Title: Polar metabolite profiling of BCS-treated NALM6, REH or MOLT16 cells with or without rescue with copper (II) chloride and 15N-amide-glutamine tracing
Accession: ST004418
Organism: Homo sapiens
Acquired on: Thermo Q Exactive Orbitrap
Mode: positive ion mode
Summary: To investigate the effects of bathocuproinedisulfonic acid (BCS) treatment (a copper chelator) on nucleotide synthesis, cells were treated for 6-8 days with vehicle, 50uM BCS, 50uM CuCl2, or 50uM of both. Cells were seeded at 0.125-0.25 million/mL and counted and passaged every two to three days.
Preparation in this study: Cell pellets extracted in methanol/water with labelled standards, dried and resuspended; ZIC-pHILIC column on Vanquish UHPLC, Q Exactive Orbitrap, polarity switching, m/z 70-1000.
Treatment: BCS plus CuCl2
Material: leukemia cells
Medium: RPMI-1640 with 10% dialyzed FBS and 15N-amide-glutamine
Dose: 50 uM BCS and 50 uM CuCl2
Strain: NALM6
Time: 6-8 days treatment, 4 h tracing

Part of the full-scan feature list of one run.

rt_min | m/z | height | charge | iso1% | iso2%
8.83 | 258.127 | 9.7e5 | - | - | -
8.88 | 124.087 | 1.4e7 | 1 | 6 | -
8.88 | 90.055 | 9.4e6 | 1 | 3 | -
8.88 | 104.107 | 6.6e6 | - | - | -
8.88 | 74.096 | 2.6e6 | - | - | -
8.88 | 94.062 | 1.8e6 | - | - | -
8.98 | 124.087 | 4.1e7 | 1 | 6 | -
8.98 | 98.071 | 1.4e7 | 1 | 4 | -
8.98 | 81.045 | 1.1e6 | - | - | -
8.98 | 99.079 | 8.7e5 | - | - | -
9.03 | 104.107 | 7.4e6 | 1 | 5 | -
9.03 | 170.058 | 7.2e6 | 1 | 4 | -
9.03 | 148.061 | 1.5e6 | - | - | -
9.03 | 74.096 | 1.4e6 | - | - | -
9.03 | 348.069 | 9.0e5 | 1 | 10 | 99
9.06 | 126.022 | 2.4e6 | - | - | -
9.06 | 84.044 | 1.9e6 | - | - | -
9.06 | 146.093 | 1.6e6 | - | - | -
9.16 | 131.047 | 6.7e7 | 1 | 5 | 1
9.16 | 126.022 | 2.7e7 | 1 | 2 | -
9.16 | 664.114 | 8.3e6 | 1 | 26 | 22
9.16 | 104.107 | 6.0e6 | - | - | -
9.16 | 148.068 | 2.6e6 | - | - | -
9.16 | 110.027 | 1.3e6 | - | - | -
9.16 | 74.096 | 1.2e6 | - | - | -
9.16 | 123.055 | 1.0e6 | - | - | -
9.16 | 90.055 | 9.5e5 | - | - | -
9.16 | 251.036 | 9.5e5 | - | - | -
9.16 | 130.057 | 9.1e5 | - | - | -
9.18 | 84.044 | 1.7e7 | - | - | -
9.18 | 102.068 | 5.7e6 | - | - | -
9.18 | 102.055 | 1.6e6 | - | - | -
9.21 | 124.087 | 2.9e7 | - | - | -
9.21 | 98.071 | 9.5e6 | 1 | 5 | 1
9.25 | 148.073 | 4.2e8 | 1 | 0 | 1
9.25 | 130.050 | 2.9e8 | 1 | 4 | -
9.25 | 149.077 | 2.4e7 | 1 | 12 | -
9.25 | 147.077 | 1.3e7 | 1 | 9 | 12
9.25 | 171.077 | 7.0e6 | 1 | 9 | -
9.25 | 104.107 | 3.9e6 | - | - | -
9.25 | 85.048 | 9.2e5 | - | - | -
9.25 | 128.018 | 8.9e5 | - | - | -
9.33 | 131.054 | 3.7e6 | - | - | -
9.35 | 148.062 | 6.7e6 | - | - | -
9.35 | 365.103 | 8.4e5 | - | - | -
9.38 | 133.061 | 1.0e8 | 1 | 4 | 1
9.38 | 177.039 | 1.0e7 | 1 | 6 | -
9.38 | 87.055 | 7.4e6 | 1 | 3 | -
9.38 | 233.076 | 5.7e6 | 1 | 9 | -
9.38 | 132.066 | 3.1e6 | 1 | 12 | -
9.38 | 174.040 | 2.9e6 | - | - | -
9.38 | 141.018 | 2.5e6 | 1 | 6 | -
9.38 | 102.055 | 1.9e6 | - | - | -
9.38 | 120.066 | 1.9e6 | - | - | -
9.38 | 194.066 | 1.8e6 | 1 | 9 | -
9.38 | 90.055 | 1.6e6 | - | - | -
9.38 | 249.107 | 1.4e6 | - | - | -
9.38 | 134.058 | 1.2e6 | - | - | -
9.38 | 88.039 | 1.2e6 | - | - | -
9.38 | 95.013 | 1.0e6 | - | - | -
9.38 | 209.077 | 9.4e5 | - | - | -
9.40 | 263.086 | 3.2e7 | 1 | 10 | 2
9.40 | 116.034 | 4.7e6 | - | - | -
9.40 | 245.076 | 3.0e6 | - | - | -
9.40 | 360.059 | 2.8e6 | - | - | -
9.40 | 493.110 | 2.2e6 | 1 | 24 | -
9.40 | 361.181 | 2.0e6 | 1 | 13 | -
9.40 | 199.022 | 1.8e6 | - | - | -
9.40 | 129.018 | 1.6e6 | - | - | -
9.40 | 237.006 | 8.6e5 | - | - | -
9.40 | 394.076 | 8.4e5 | - | - | -
9.43 | 98.071 | 8.8e6 | - | - | -
9.48 | 133.061 | 6.5e7 | - | - | -
9.48 | 333.085 | 2.6e7 | 1 | 10 | 4
9.48 | 361.056 | 1.1e7 | 1 | 15 | -
9.48 | 383.037 | 8.8e6 | 1 | 12 | 3
9.48 | 192.050 | 5.9e6 | - | - | -
9.48 | 378.082 | 3.9e6 | - | - | -
9.48 | 382.041 | 2.1e6 | - | - | -
9.48 | 329.060 | 2.1e6 | 1 | 16 | -
9.48 | 232.042 | 1.9e6 | - | - | -
9.48 | 210.061 | 1.7e6 | - | - | -
9.48 | 239.066 | 1.3e6 | - | - | -
9.48 | 399.011 | 1.2e6 | 1 | 14 | -
9.48 | 293.097 | 1.2e6 | - | - | -
9.48 | 377.086 | 9.0e5 | - | - | -
9.50 | 84.044 | 1.1e7 | - | - | -
9.50 | 347.070 | 6.2e6 | 1 | 12 | 4
9.50 | 224.076 | 5.7e6 | 1 | 9 | -
9.50 | 294.081 | 4.5e6 | 1 | 11 | -
9.50 | 191.067 | 4.3e6 | 1 | 7 | -
9.50 | 106.050 | 4.1e6 | - | - | -
9.50 | 257.076 | 3.8e6 | 1 | 7 | -
9.50 | 104.071 | 3.1e6 | - | - | -
9.50 | 132.066 | 2.9e6 | - | - | -
9.50 | 336.089 | 2.8e6 | - | - | -
9.50 | 250.091 | 2.3e6 | 1 | 9 | -
9.50 | 156.077 | 1.8e6 | 1 | 6 | -
9.50 | 104.107 | 1.7e6 | - | - | -
9.50 | 414.004 | 1.6e6 | 1 | 19 | -
9.50 | 276.070 | 1.5e6 | - | - | -
9.50 | 118.086 | 1.5e6 | - | - | -
9.50 | 166.071 | 1.3e6 | - | - | -
9.50 | 203.067 | 1.1e6 | - | - | -
9.50 | 102.068 | 1.1e6 | - | - | -
9.50 | 148.054 | 9.1e5 | - | - | -
9.52 | 508.110 | 2.2e6 | - | - | -
9.55 | 124.087 | 2.3e7 | - | - | -
9.57 | 148.069 | 2.1e6 | - | - | -
9.60 | 130.050 | 1.5e8 | - | - | -
9.60 | 154.074 | 3.8e6 | - | - | -
9.60 | 184.080 | 2.5e6 | - | - | -
9.60 | 184.062 | 1.4e6 | - | - | -
9.60 | 136.064 | 1.1e6 | - | - | -
9.62 | 148.061 | 3.1e8 | 1 | 0 | 1
9.62 | 84.044 | 1.9e7 | 1 | 5 | -
9.62 | 149.064 | 1.9e7 | 1 | 1 | 1
9.62 | 102.055 | 1.5e7 | 1 | 4 | -
9.62 | 76.039 | 1.6e6 | - | - | -
9.65 | 184.073 | 8.0e8 | 1 | 6 | 1
9.65 | 367.138 | 6.2e7 | 1 | 11 | 2
9.65 | 206.055 | 6.2e6 | - | - | -
9.65 | 125.000 | 5.7e6 | - | - | -
9.65 | 149.058 | 4.2e6 | 1 | 6 | -
9.65 | 106.050 | 3.8e6 | - | - | -
9.65 | 216.063 | 3.2e6 | - | - | -
9.65 | 185.071 | 2.5e6 | - | - | -
9.65 | 389.120 | 1.9e6 | - | - | -
9.65 | 98.984 | 1.6e6 | - | - | -
9.65 | 131.034 | 1.3e6 | - | - | -
9.65 | 86.096 | 9.8e5 | - | - | -
9.65 | 222.029 | 9.1e5 | - | - | -
9.65 | 110.057 | 9.0e5 | - | - | -
9.67 | 148.055 | 1.5e6 | - | - | -
9.67 | 118.061 | 1.1e6 | - | - | -
9.67 | 602.027 | 1.0e6 | - | - | -
9.69 | 124.087 | 1.7e7 | - | - | -
9.72 | 74.096 | 2.4e6 | - | - | -
9.72 | 83.060 | 1.5e6 | - | - | -
9.74 | 131.053 | 3.5e6 | - | - | -
9.77 | 184.073 | 5.6e8 | - | - | -
9.77 | 162.076 | 1.2e7 | 1 | 8 | -
9.77 | 84.044 | 7.9e6 | - | - | -
9.77 | 399.143 | 5.6e6 | 1 | 17 | 96
9.77 | 180.087 | 3.8e6 | 1 | 7 | -
9.77 | 144.066 | 1.5e6 | - | - | -
9.77 | 98.984 | 1.0e6 | - | - | -
9.77 | 427.105 | 8.9e5 | - | - | -
9.79 | 88.076 | 9.7e5 | - | - | -
9.82 | 262.050 | 1.1e7 | 1 | 4 | 4
9.82 | 220.081 | 2.0e6 | - | - | -
9.84 | 710.113 | 9.9e5 | 1 | 34 | -
9.86 | 134.045 | 1.3e7 | 1 | 4 | 1
9.86 | 263.086 | 5.1e6 | 1 | 11 | -
9.86 | 688.130 | 4.3e6 | 1 | 24 | 12
9.86 | 88.039 | 1.9e6 | - | - | -
9.86 | 139.055 | 1.3e6 | - | - | -
9.86 | 334.089 | 8.7e5 | - | - | -
9.89 | 149.023 | 1.4e6 | - | - | -
9.91 | 505.070 | 6.3e7 | 1 | 20 | 8
9.91 | 508.072 | 7.8e6 | 1 | 16 | 8
9.91 | 527.052 | 2.6e6 | 1 | 23 | -
9.91 | 156.077 | 2.2e6 | - | - | -
9.91 | 120.066 | 1.4e6 | - | - | -
9.91 | 306.074 | 1.1e6 | 1 | 10 | -
10.01 | 477.080 | 5.6e6 | 1 | 22 | 5
10.01 | 165.088 | 3.8e6 | - | - | -
10.01 | 321.091 | 1.8e6 | 1 | 9 | -
10.01 | 173.021 | 1.5e6 | - | - | -
10.01 | 419.081 | 1.2e6 | - | - | -
10.04 | 120.066 | 2.5e6 | - | - | -
10.04 | 131.047 | 2.4e6 | - | - | -
10.04 | 226.180 | 9.7e5 | - | - | -
10.08 | 250.091 | 5.3e6 | 1 | 9 | 2
10.08 | 74.096 | 1.3e6 | - | - | -
10.08 | 166.063 | 9.5e5 | - | - | -
10.11 | 166.077 | 8.7e5 | - | - | -
10.13 | 245.112 | 2.2e6 | 1 | 9 | -
10.13 | 302.086 | 1.7e6 | 1 | 14 | -
10.16 | 120.066 | 4.5e6 | - | - | -
10.16 | 428.035 | 2.1e6 | 1 | 9 | 97
10.16 | 166.065 | 1.6e6 | - | - | -
10.18 | 320.107 | 1.3e6 | 1 | 15 | -
10.21 | 166.071 | 2.4e8 | 1 | 6 | 1
10.21 | 148.073 | 6.6e6 | - | - | -
10.21 | 609.086 | 4.4e6 | - | - | -
10.21 | 608.089 | 3.2e6 | - | - | -
10.21 | 610.079 | 2.7e6 | 1 | 24 | 6
10.21 | 131.118 | 9.4e5 | - | - | -
10.21 | 167.068 | 9.3e5 | - | - | -
10.21 | 122.097 | 8.8e5 | - | - | -
10.23 | 120.066 | 5.4e6 | 1 | 5 | -
10.23 | 84.044 | 2.5e6 | - | - | -
10.23 | 138.055 | 1.7e6 | 1 | 8 | -
10.23 | 631.065 | 9.1e5 | 1 | 63 | -
10.25 | 204.087 | 2.9e6 | 1 | 7 | 5
10.25 | 459.070 | 1.7e6 | - | - | -
10.25 | 205.083 | 1.4e6 | 1 | 10 | -
10.25 | 184.082 | 9.4e5 | - | - | -
10.25 | 257.076 | 9.0e5 | 1 | 17 | -
10.28 | 171.149 | 2.9e6 | - | - | -
10.28 | 74.097 | 1.5e6 | - | - | -
10.28 | 239.066 | 9.9e5 | 1 | 15 | -
10.30 | 293.097 | 5.5e6 | 1 | 12 | -
10.33 | 156.029 | 1.3e6 | - | - | -
10.33 | 146.045 | 1.1e6 | - | - | -
10.33 | 133.061 | 8.8e5 | - | - | -
10.35 | 210.061 | 2.4e7 | 1 | 7 | 2
10.35 | 192.051 | 1.9e7 | 1 | 7 | 1
10.35 | 174.040 | 5.0e6 | 1 | 9 | -
10.35 | 224.076 | 2.2e6 | 1 | 9 | -
10.35 | 228.071 | 2.1e6 | 1 | 7 | 62
10.35 | 428.082 | 1.5e6 | 1 | 16 | -
10.35 | 157.013 | 1.0e6 | - | - | -
10.35 | 128.034 | 9.9e5 | - | - | -
10.35 | 294.081 | 9.3e5 | - | - | -
10.38 | 233.026 | 1.0e7 | 1 | 6 | 2
10.38 | 191.067 | 5.6e6 | 1 | 7 | -
10.38 | 231.097 | 2.0e6 | 1 | 11 | -
10.40 | 208.045 | 2.1e6 | 1 | 9 | 9
10.40 | 275.086 | 2.1e6 | 1 | 11 | -
10.40 | 402.086 | 2.1e6 | - | - | -
10.40 | 446.093 | 1.2e6 | - | - | -
10.40 | 329.060 | 1.2e6 | 1 | 14 | -
10.40 | 213.048 | 1.0e6 | - | - | -
10.40 | 322.075 | 1.0e6 | 1 | 18 | -
10.40 | 296.096 | 9.9e5 | - | - | -
10.40 | 407.041 | 9.3e5 | - | - | -
10.40 | 276.070 | 8.9e5 | 1 | 12 | -
10.42 | 350.070 | 1.8e6 | 1 | 14 | -
10.42 | 199.181 | 1.0e6 | - | - | -
10.45 | 164.056 | 1.2e6 | - | - | -
10.47 | 204.050 | 8.2e6 | 1 | 7 | -
10.47 | 226.056 | 2.5e6 | 1 | 6 | -
10.47 | 291.081 | 1.5e6 | 1 | 9 | -
10.50 | 168.029 | 1.2e6 | 1 | 9 | -
10.52 | 231.011 | 1.2e7 | 1 | 7 | 2
10.55 | 337.086 | 1.3e6 | 1 | 13 | -
10.57 | 263.123 | 7.6e6 | 1 | 11 | -
10.57 | 314.107 | 1.7e6 | 1 | 12 | -
10.57 | 278.086 | 1.6e6 | - | - | -
10.84 | 347.071 | 1.8e6 | - | - | -
10.84 | 369.052 | 9.0e5 | 1 | 13 | -
10.99 | 391.097 | 2.1e6 | 1 | 15 | 10
11.02 | 340.086 | 2.1e6 | 1 | 12 | -
11.02 | 261.071 | 1.2e6 | 1 | 9 | -
11.04 | 348.055 | 1.7e6 | 1 | 12 | -
11.07 | 210.061 | 1.4e7 | 1 | 6 | 1
11.07 | 136.062 | 8.6e5 | - | - | -
11.09 | 304.065 | 8.4e5 | 1 | 13 | -
11.11 | 406.005 | 2.1e6 | 1 | 11 | -
11.11 | 585.085 | 1.8e6 | 1 | 19 | 5
11.11 | 405.008 | 8.3e5 | - | - | -
11.14 | 508.003 | 1.3e7 | 1 | 15 | 103
11.14 | 531.966 | 4.6e6 | 1 | 23 | 15
11.14 | 226.056 | 4.0e6 | 1 | 7 | -
11.14 | 529.972 | 3.9e6 | 1 | 27 | -
11.14 | 739.986 | 2.5e6 | 1 | 30 | 18
11.14 | 572.992 | 2.2e6 | 1 | 27 | 14
11.14 | 737.992 | 2.2e6 | 1 | 34 | -
11.14 | 291.129 | 1.8e6 | 1 | 10 | -
11.14 | 334.089 | 1.3e6 | 1 | 14 | -
11.16 | 212.095 | 4.1e6 | 1 | 8 | -
11.16 | 570.997 | 2.0e6 | 1 | 30 | -
11.16 | 136.062 | 1.5e6 | - | - | -
11.19 | 138.056 | 1.6e6 | 1 | 6 | -
11.24 | 365.081 | 4.8e6 | - | - | -
11.41 | 247.055 | 2.5e6 | 1 | 8 | -
11.43 | 375.113 | 2.8e6 | 1 | 14 | 27
11.43 | 277.102 | 1.8e6 | 1 | 11 | -
11.48 | 242.641 | 1.3e6 | - | - | -
11.58 | 230.027 | 1.5e6 | 1 | 7 | -
11.76 | 377.081 | 1.1e6 | 1 | 14 | 6
11.78 | 225.072 | 3.3e6 | - | - | -
11.78 | 208.045 | 2.3e6 | 1 | 7 | -
11.78 | 231.061 | 8.3e5 | - | - | -
11.81 | 364.097 | 4.8e6 | 1 | 13 | -
11.83 | 190.035 | 3.9e6 | 1 | 7 | 1
11.88 | 307.076 | 3.0e6 | 1 | 12 | -
11.88 | 247.056 | 2.5e6 | 1 | 8 | -
11.88 | 253.103 | 1.0e6 | - | - | -
11.93 | 366.065 | 5.5e6 | 1 | 13 | 3
11.93 | 388.047 | 8.8e5 | 1 | 12 | -
11.98 | 180.087 | 6.4e6 | 1 | 6 | 1
11.98 | 162.076 | 4.9e6 | 1 | 7 | -
11.98 | 322.075 | 2.5e6 | 1 | 11 | 2
12.06 | 263.087 | 9.7e5 | 1 | 10 | -
12.23 | 485.972 | 4.6e6 | 1 | 11 | 4
12.23 | 503.000 | 3.3e6 | 1 | 11 | 4
12.23 | 507.940 | 1.8e6 | 1 | 31 | 19
12.23 | 548.970 | 1.7e6 | 1 | 26 | 13
12.23 | 484.975 | 1.4e6 | - | - | -
12.23 | 502.003 | 1.1e6 | - | - | -
12.36 | 215.016 | 8.7e5 | 1 | 6 | -
12.38 | 322.991 | 8.2e5 | 1 | 8 | -
12.56 | 485.985 | 1.5e6 | 1 | 11 | 3
12.68 | 306.092 | 8.6e5 | 1 | 6 | -
12.79 | 243.964 | 8.6e5 | 1 | 7 | 5
12.81 | 162.076 | 2.5e6 | - | - | -
12.84 | 171.149 | 2.3e6 | - | - | -
12.89 | 133.097 | 1.3e6 | 1 | 6 | -
13.22 | 526.990 | 1.6e6 | 1 | 11 | 4
13.22 | 408.112 | 1.1e6 | 1 | 17 | -
13.24 | 363.054 | 1.8e6 | 1 | 14 | 3
13.24 | 385.036 | 1.2e6 | 1 | 15 | 3
13.83 | 162.076 | 1.0e6 | - | - | -
13.95 | 322.075 | 2.5e7 | 1 | 13 | 2
13.95 | 344.057 | 2.3e7 | 1 | 12 | 2
13.95 | 665.127 | 7.0e6 | 1 | 25 | 7
13.95 | 367.133 | 3.4e6 | 1 | 15 | 3
13.95 | 360.031 | 3.3e6 | 1 | 13 | 8
13.95 | 304.065 | 2.8e6 | 1 | 12 | 2
13.98 | 366.039 | 1.2e6 | 1 | 13 | 3
13.98 | 276.070 | 1.1e6 | 1 | 11 | -
13.98 | 194.045 | 9.2e5 | 1 | 9 | -
14.00 | 391.283 | 2.4e6 | - | - | -
14.05 | 155.127 | 5.3e6 | - | - | -
14.05 | 147.113 | 1.4e6 | 1 | 5 | -
14.05 | 130.086 | 1.3e6 | 1 | 7 | -
14.08 | 137.104 | 2.7e6 | - | - | -
14.61 | 175.119 | 6.1e7 | 1 | 7 | -
14.61 | 176.117 | 8.6e5 | - | - | -
14.64 | 197.101 | 1.0e6 | 1 | 6 | -
14.64 | 184.124 | 9.2e5 | - | - | -
14.66 | 185.127 | 2.1e7 | - | - | -
16.98 | 88.076 | 9.6e5 | - | - | -
17.18 | 176.103 | 2.1e6 | 1 | 6 | -
17.42 | 163.072 | 1.5e6 | 1 | 6 | -
17.70 | 165.087 | 1.3e6 | - | - | -
17.70 | 128.954 | 1.3e6 | - | - | -
18.04 | 165.087 | 2.8e6 | - | - | -
18.83 | 171.149 | 2.6e6 | - | - | -
18.91 | 74.096 | 1.2e6 | - | - | -
18.96 | 158.165 | 4.1e6 | 1 | 8 | -
18.96 | 130.958 | 2.8e6 | - | - | -
18.98 | 128.948 | 3.3e6 | - | - | -
19.00 | 447.848 | 2.0e6 | - | - | -
19.03 | 128.959 | 3.9e6 | - | - | -
19.03 | 128.957 | 3.6e6 | - | - | -
19.03 | 235.921 | 3.5e6 | - | - | -
19.03 | 603.820 | 1.0e6 | - | - | -
19.05 | 314.902 | 5.2e6 | - | - | -
19.05 | 380.898 | 5.0e6 | 1 | 5 | -
19.05 | 968.771 | 2.6e6 | 1 | 19 | -
19.05 | 128.950 | 2.2e6 | - | - | -
19.05 | 276.913 | 2.1e6 | - | - | -
19.05 | 381.876 | 2.1e6 | - | - | -
19.05 | 236.921 | 2.0e6 | - | - | -
19.05 | 487.842 | 1.1e6 | - | - | -
19.05 | 448.849 | 9.9e5 | - | - | -
19.05 | 948.760 | 9.6e5 | - | - | -
19.05 | 128.961 | 9.0e5 | - | - | -
19.08 | 402.881 | 1.5e7 | 1 | 7 | 3
19.08 | 486.864 | 9.7e6 | - | - | -
19.08 | 252.928 | 4.6e6 | - | - | -
19.08 | 800.807 | 4.1e6 | 1 | 13 | -
19.08 | 884.789 | 3.4e6 | 1 | 15 | -
19.08 | 212.936 | 3.2e6 | - | - | -
19.08 | 341.884 | 2.9e6 | - | - | -
19.08 | 694.843 | 2.5e6 | 1 | 12 | -
19.08 | 760.787 | 2.3e6 | - | - | -
19.08 | 990.755 | 2.2e6 | 1 | 16 | -
19.08 | 354.894 | 1.9e6 | - | - | -
19.08 | 665.819 | 1.7e6 | - | - | -
19.08 | 778.824 | 1.5e6 | - | - | -
19.08 | 466.840 | 1.4e6 | - | - | -
19.08 | 791.788 | 1.4e6 | - | - | -
19.08 | 811.799 | 1.3e6 | - | - | -
19.08 | 274.935 | 1.3e6 | - | - | -
19.08 | 729.789 | 1.0e6 | - | - | -
19.08 | 718.798 | 9.6e5 | - | - | -
19.08 | 833.782 | 9.1e5 | - | - | -
19.10 | 128.954 | 4.9e8 | 1 | 1 | -
19.10 | 168.946 | 5.4e7 | 1 | 1 | 1
19.10 | 446.845 | 3.7e7 | - | - | -
19.10 | 318.898 | 2.0e7 | - | - | -
19.10 | 424.863 | 1.5e7 | 1 | 5 | 3
19.10 | 296.917 | 1.2e7 | 1 | 4 | 2
19.10 | 654.827 | 7.5e6 | 1 | 13 | 5
19.10 | 592.828 | 7.3e6 | - | - | -
19.10 | 632.844 | 7.1e6 | 1 | 12 | 5
19.10 | 614.807 | 6.2e6 | 1 | 7 | 5
19.10 | 716.826 | 6.0e6 | 1 | 12 | 5
19.10 | 738.809 | 4.4e6 | 1 | 11 | 5
19.10 | 822.791 | 4.0e6 | 1 | 17 | -
19.10 | 906.773 | 3.4e6 | 1 | 18 | -
19.10 | 720.771 | 3.1e6 | - | - | -
19.10 | 610.861 | 2.4e6 | - | - | -
19.10 | 358.891 | 2.1e6 | - | - | -
19.10 | 696.815 | 1.7e6 | 1 | 12 | -
19.10 | 643.836 | 1.6e6 | - | - | -
19.10 | 853.787 | 1.6e6 | - | - | -
19.10 | 780.797 | 1.5e6 | - | - | -
19.10 | 358.917 | 1.5e6 | - | - | -
19.10 | 539.848 | 1.5e6 | - | - | -
19.10 | 864.779 | 1.3e6 | 1 | 26 | -
19.10 | 895.781 | 1.2e6 | - | - | -
19.10 | 917.764 | 1.1e6 | - | - | -
19.10 | 979.764 | 9.2e5 | - | - | -
19.10 | 842.795 | 8.7e5 | 1 | 28 | -
